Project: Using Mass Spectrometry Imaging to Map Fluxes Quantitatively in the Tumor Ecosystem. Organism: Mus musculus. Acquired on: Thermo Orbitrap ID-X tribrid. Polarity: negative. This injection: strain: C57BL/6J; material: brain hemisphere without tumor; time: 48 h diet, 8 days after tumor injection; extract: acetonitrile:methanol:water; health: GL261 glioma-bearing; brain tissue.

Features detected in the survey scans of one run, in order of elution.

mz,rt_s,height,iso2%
84.045,391,5.1e3,-
91.021,393,1.7e4,-
168.043,393,8.6e3,-
129.056,393,2.6e3,-
173.494,394,3.0e4,-
131.046,394,2.0e4,-
112.052,394,1.8e4,-
174.031,394,1.8e4,-
174.053,394,1.8e4,-
160.062,394,1.7e4,-
174.057,394,1.2e4,-
156.946,394,1.1e4,-
83.025,394,9.1e3,-
174.062,394,8.0e3,-
78.967,394,7.8e3,-
173.355,394,7.6e3,-
174.019,394,7.2e3,-
729.188,394,7.1e3,-
174.021,394,6.1e3,-
173.900,394,4.5e3,-
174.015,394,4.2e3,-
174.730,394,4.1e3,-
174.124,394,3.5e3,-
173.955,394,3.3e3,-
96.009,394,2.6e3,-
196.023,396,2.7e4,-
182.058,396,2.6e4,-
349.088,396,2.4e4,-
174.027,396,1.5e4,-
173.984,396,1.4e4,-
174.957,396,1.2e4,-
174.058,396,1.1e4,-
71.014,396,1.0e4,-
96.977,396,1.0e4,-
94.979,396,9.5e3,-
77.970,396,8.8e3,-
174.098,396,8.3e3,-
74.991,396,8.3e3,-
174.060,396,7.9e3,-
172.958,396,6.1e3,-
174.069,396,5.1e3,-
273.966,396,5.1e3,-
357.106,396,4.7e3,-
174.072,396,4.6e3,-
70.030,396,4.3e3,-
387.044,396,3.9e3,-
113.036,396,3.3e3,-
174.032,398,2.0e4,-
174.049,398,1.4e4,-
174.026,398,1.3e4,-
174.096,398,1.3e4,-
173.983,398,1.2e4,-
123.902,398,7.2e3,-
98.025,398,5.4e3,-
174.090,398,3.5e3,-
174.007,398,3.3e3,-
95.962,398,3.1e3,-
122.985,398,3.1e3,-
174.054,399,1.4e4,-
174.051,399,1.1e4,-
154.012,399,7.0e3,-
131.035,399,5.0e3,-
159.030,399,4.6e3,-
161.046,399,4.0e3,-
177.040,401,2.8e4,-
95.980,401,1.7e4,-
74.024,401,7.2e3,-
99.009,401,4.8e3,-
529.118,401,4.4e3,-
100.986,401,3.5e3,-
110.025,401,1.8e3,-
109.041,401,1.5e3,-
346.054,403,3.1e4,-
382.551,403,2.8e4,-
766.111,403,2.2e4,-
766.103,403,1.7e4,-
383.051,403,5.7e3,-
368.037,403,4.9e3,-
166.029,403,3.5e3,-
80.965,403,3.0e3,-
155.002,403,2.6e3,-
142.051,403,2.1e3,-
343.020,405,2.3e4,-
172.010,405,1.2e4,-
254.697,405,6.5e3,-
154.947,405,5.7e3,-
145.014,405,5.0e3,-
382.101,405,3.7e3,-
192.988,405,3.0e3,-
113.024,405,3.0e3,-
121.029,405,2.9e3,-
171.004,407,3.1e4,-
104.034,407,2.2e4,-
99.009,407,1.9e4,-
386.062,407,1.8e4,-
166.054,407,1.3e4,-
304.044,407,1.3e4,-
212.963,407,1.1e4,-
126.905,407,9.8e3,-
73.029,407,9.5e3,-
75.962,407,7.6e3,-
248.984,407,7.3e3,-
219.051,407,4.4e3,-
189.040,407,3.7e3,-
326.961,407,3.5e3,-
178.051,407,3.2e3,-
247.049,407,3.0e3,-
116.035,407,2.4e3,-
124.040,407,2.0e3,-
107.934,407,1.7e3,-
115.076,407,1.6e3,-
93.001,408,1.7e4,-
207.051,408,1.5e4,-
174.956,408,1.1e4,-
194.906,408,9.6e3,-
429.106,408,7.1e3,-
168.990,408,6.7e3,-
300.049,408,6.5e3,-
152.996,408,5.6e3,-
157.123,408,4.4e3,-
401.026,408,4.3e3,-
140.012,408,4.2e3,-
205.035,408,4.0e3,-
118.918,408,3.9e3,-
135.030,408,3.4e3,-
191.020,408,3.2e3,-
230.022,408,3.1e3,-
235.954,408,2.4e3,-
215.045,408,2.0e3,-
217.035,408,1.8e3,-
82.030,408,1.8e3,-
116.046,408,1.7e3,-
345.011,408,1.6e3,-
112.052,410,1.8e4,-
274.105,410,1.6e4,-
211.001,410,1.6e4,-
75.009,410,1.2e4,-
96.977,410,1.0e4,-
444.068,410,8.0e3,-
175.025,410,8.0e3,-
173.009,410,6.3e3,-
236.031,410,5.9e3,-
270.968,410,2.8e3,-
80.975,410,2.3e3,-
138.980,410,2.2e3,-
87.045,410,2.0e3,-
553.051,410,1.9e3,-
487.101,412,1.8e4,-
101.024,412,1.6e4,-
253.050,412,9.3e3,-
428.027,412,5.9e3,-
235.046,412,5.3e3,-
149.034,412,5.2e3,-
100.986,412,4.3e3,-
399.010,412,2.7e3,-
144.975,412,2.6e3,-
328.981,412,2.4e3,-
384.048,412,2.4e3,-
130.023,412,2.2e3,-
250.094,412,2.1e3,-
247.081,412,1.8e3,-
119.035,412,1.6e3,-
154.062,412,1.5e3,-
85.029,414,6.1e3,-
133.020,414,4.5e3,-
133.025,414,4.4e3,-
307.115,414,4.1e3,-
258.039,414,2.9e3,-
338.989,414,2.7e3,-
148.032,414,2.3e3,-
72.993,414,2.0e3,-
306.980,414,1.5e3,-
134.047,416,5.9e3,-
133.004,416,3.3e3,-
133.022,416,2.5e3,-
133.000,416,1.9e3,-
133.005,416,1.8e3,-
193.035,417,1.4e4,-
154.996,417,1.4e4,-
278.529,417,7.6e3,-
580.048,417,6.8e3,-
99.926,417,6.1e3,-
174.088,417,5.6e3,-
303.012,417,5.3e3,-
131.083,417,3.7e3,-
259.023,417,3.4e3,-
90.971,417,2.9e3,-
234.923,417,2.3e3,-
132.556,417,2.0e3,-
242.078,417,1.6e3,-
133.011,419,1.8e4,-
91.021,419,1.7e4,-
232.940,419,7.9e3,-
145.012,419,6.3e3,-
628.058,419,5.2e3,-
239.034,419,4.5e3,-
100.986,419,3.7e3,-
133.052,419,3.0e3,-
132.976,419,2.7e3,-
117.929,419,2.1e3,-
193.035,421,1.8e4,-
101.024,421,1.7e4,-
116.928,421,1.3e4,-
95.980,421,1.2e4,-
96.969,421,1.2e4,-
112.985,421,1.1e4,-
128.035,421,1.1e4,-
126.905,421,1.1e4,-
275.125,421,1.0e4,-
67.342,421,6.4e3,-
174.947,421,4.9e3,-
161.009,421,4.5e3,-
121.041,421,3.8e3,-
67.342,421,3.8e3,-
93.019,421,3.5e3,-
131.035,421,2.7e3,-
284.268,421,2.2e3,-
196.894,423,2.2e4,-
302.534,423,1.3e4,-
173.016,423,1.1e4,-
230.991,423,1.1e4,-
613.140,423,7.7e3,-
243.028,423,7.6e3,-
334.126,423,4.6e3,-
233.078,423,3.2e3,-
488.058,423,2.8e3,-
210.029,423,1.8e3,-
412.882,425,2.9e3,-
105.019,425,2.2e3,-
78.974,425,1.6e3,-
292.917,427,1.4e4,-
122.907,427,6.8e3,-
512.819,427,6.5e3,-
292.915,427,4.7e3,-
118.951,427,4.1e3,-
176.932,427,4.0e3,-
140.917,427,3.2e3,-
629.892,427,2.5e3,-
337.092,427,2.4e3,-
189.004,427,1.7e3,-
512.826,429,1.2e4,-
219.978,429,9.0e3,-
196.951,429,7.9e3,-
335.966,429,7.1e3,-
194.941,429,5.6e3,-
629.899,429,5.2e3,-
414.847,429,4.6e3,-
294.928,429,3.0e3,-
672.931,429,2.7e3,-
727.878,429,1.7e3,-
96.963,429,1.5e3,-
346.056,430,1.8e4,-
390.901,430,1.7e4,-
621.979,430,1.0e4,-
531.923,430,9.2e3,-
433.944,430,8.5e3,-
610.802,430,8.3e3,-
531.916,430,6.2e3,-
672.942,430,5.6e3,-
610.794,430,4.0e3,-
281.031,430,3.9e3,-
488.880,430,3.4e3,-
574.964,430,3.0e3,-
96.974,430,2.9e3,-
178.884,430,2.8e3,-
96.965,430,2.5e3,-
653.845,430,2.3e3,-
651.882,430,2.0e3,-
555.860,430,1.9e3,-
488.874,430,1.7e3,-
96.946,430,1.6e3,-
523.996,432,2.0e4,8
346.055,432,1.4e4,-
134.047,432,9.7e3,-
130.998,432,6.6e3,-
665.022,432,3.9e3,-
290.968,432,3.9e3,-
621.970,432,3.7e3,-
93.019,432,2.8e3,-
178.940,432,2.4e3,-
719.957,432,2.1e3,-
426.009,434,1.5e4,-
163.024,434,9.6e3,-
524.999,434,2.9e3,-
420.022,434,2.3e3,-
377.922,434,1.8e3,-
574.955,434,1.5e3,-
156.946,436,1.2e4,-
322.045,436,9.9e3,-
161.045,436,6.9e3,-
412.883,436,3.4e3,-
555.868,436,3.0e3,-
174.957,438,2.6e4,-
133.010,438,2.3e4,-
334.880,438,1.4e4,-
180.059,438,9.8e3,-
197.895,438,7.0e3,-
85.029,438,3.9e3,-
326.989,438,3.8e3,-
194.900,438,3.3e3,-
238.977,438,3.1e3,-
139.004,438,2.3e3,-
78.964,438,1.8e3,-
333.059,440,2.0e4,-
174.041,440,1.8e4,-
229.012,440,1.4e4,-
71.014,440,1.2e4,-
87.009,440,1.1e4,-
230.991,440,7.6e3,-
198.918,440,5.4e3,-
274.025,440,5.0e3,-
133.025,440,4.2e3,-
133.003,440,3.1e3,-
133.007,440,2.4e3,-
99.926,440,2.4e3,-
296.869,440,2.2e3,-
256.910,440,2.0e3,-
198.893,440,2.0e3,-
133.051,440,1.7e3,-
237.902,440,1.5e3,-
156.946,441,2.8e4,-
135.029,441,2.5e4,-
115.003,441,2.1e4,-
275.022,441,2.0e4,-
116.928,441,1.8e4,-
112.052,441,1.6e4,-
320.067,441,1.5e4,-
101.024,441,1.4e4,-
239.077,441,1.3e4,-
314.880,441,9.8e3,-
125.024,441,9.4e3,-
75.009,441,9.2e3,-
223.046,441,8.5e3,-
88.040,441,8.1e3,-
285.019,441,7.1e3,-
320.075,441,7.1e3,-
146.046,441,6.2e3,-
117.019,441,5.2e3,-
316.954,441,4.9e3,-
398.956,441,4.2e3,-
351.074,441,4.2e3,-
72.993,441,4.1e3,-
396.992,441,3.8e3,-
272.934,441,3.8e3,-
297.956,441,3.7e3,-
394.848,441,3.5e3,-
77.970,441,3.4e3,-
129.019,441,3.3e3,-
314.906,441,3.2e3,-
255.913,441,2.9e3,-
148.040,441,2.7e3,-
232.939,441,2.4e3,-
455.925,441,2.3e3,-
284.023,441,2.3e3,-
215.020,441,2.2e3,-
308.992,441,2.1e3,-
342.057,441,2.1e3,-
266.968,441,2.1e3,-
318.989,441,1.8e3,-
159.030,441,1.7e3,-
170.997,441,1.7e3,-
418.975,441,1.6e3,-
194.906,443,2.0e4,-
356.999,443,2.0e4,-
359.119,443,1.6e4,-
225.062,443,1.3e4,-
112.985,443,1.2e4,-
367.105,443,1.1e4,-
173.495,443,8.7e3,-
216.928,443,8.2e3,-
300.979,443,7.3e3,-
179.051,443,6.2e3,-
156.936,443,6.1e3,-
99.009,443,4.2e3,-
259.971,443,4.0e3,-
435.121,443,3.6e3,-
217.989,443,3.5e3,-
141.019,443,3.4e3,-
314.905,443,3.2e3,-
175.946,443,2.9e3,-
362.996,443,2.9e3,-
479.078,443,2.8e3,-
147.030,443,2.7e3,-
97.029,443,2.5e3,-
143.035,443,2.3e3,-
168.990,443,2.2e3,-
357.946,443,2.2e3,-
231.099,443,2.2e3,-
133.026,443,1.9e3,-
132.976,443,1.7e3,-
336.887,443,1.5e3,-
234.914,445,2.2e4,-
259.018,445,1.7e4,-
299.015,445,1.3e4,-
278.981,445,1.2e4,-
306.077,445,9.2e3,-
134.016,445,8.8e3,-
149.009,445,8.1e3,-
337.000,445,7.9e3,-
102.056,445,7.3e3,-
